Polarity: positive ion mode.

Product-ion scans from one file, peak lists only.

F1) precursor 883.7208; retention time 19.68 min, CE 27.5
mz_values = [67.054, 69.070, 81.070, 93.070, 95.085, 109.101, 548.477]
intensity_values = [71, 40, 100, 45, 92, 40, 54]

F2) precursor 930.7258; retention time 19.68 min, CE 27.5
mz_values = [67.054, 69.070, 81.070, 95.085, 109.101, 339.289, 577.516]
intensity_values = [53, 57, 100, 77, 45, 43, 61]

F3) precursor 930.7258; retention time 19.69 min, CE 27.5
mz_values = [67.054, 81.070, 95.085, 109.101]
intensity_values = [76, 100, 81, 48]

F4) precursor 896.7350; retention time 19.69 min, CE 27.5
mz_values = [67.054, 74.096, 81.070, 95.085, 102.128, 184.073, 277.215]
intensity_values = [45, 70, 70, 54, 100, 35, 40]

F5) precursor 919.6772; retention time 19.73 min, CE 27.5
mz_values = [67.054, 69.070, 74.096, 79.054, 81.070, 91.054, 93.070, 95.085, 105.070, 117.070, 119.085, 121.101, 184.073]
intensity_values = [52, 34, 59, 52, 80, 50, 42, 79, 34, 33, 37, 38, 100]

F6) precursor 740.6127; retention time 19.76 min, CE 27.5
mz_values = [672.625]
intensity_values = [100]

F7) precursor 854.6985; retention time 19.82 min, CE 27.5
mz_values = [60.056, 60.081]
intensity_values = [100, 44]

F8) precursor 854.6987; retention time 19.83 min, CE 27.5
mz_values = [60.056, 60.081]
intensity_values = [100, 49]

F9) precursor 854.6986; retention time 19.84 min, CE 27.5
mz_values = [60.056, 60.081]
intensity_values = [100, 47]

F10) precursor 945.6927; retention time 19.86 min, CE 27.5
mz_values = [67.054, 74.096, 79.054, 81.070, 91.054, 93.070, 95.085, 102.127, 105.070, 107.085, 119.085, 131.085, 158.964, 226.951, 945.684]
intensity_values = [96, 88, 73, 100, 98, 76, 72, 40, 49, 47, 46, 44, 42, 69, 60]

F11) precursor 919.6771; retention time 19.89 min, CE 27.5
mz_values = [67.054, 74.096, 79.054, 81.070, 91.054, 93.070, 95.085, 184.073]
intensity_values = [82, 48, 51, 100, 59, 54, 53, 84]

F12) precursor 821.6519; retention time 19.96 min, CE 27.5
mz_values = [67.054, 81.070, 95.085, 102.128, 184.073, 264.268]
intensity_values = [54, 59, 82, 46, 100, 86]
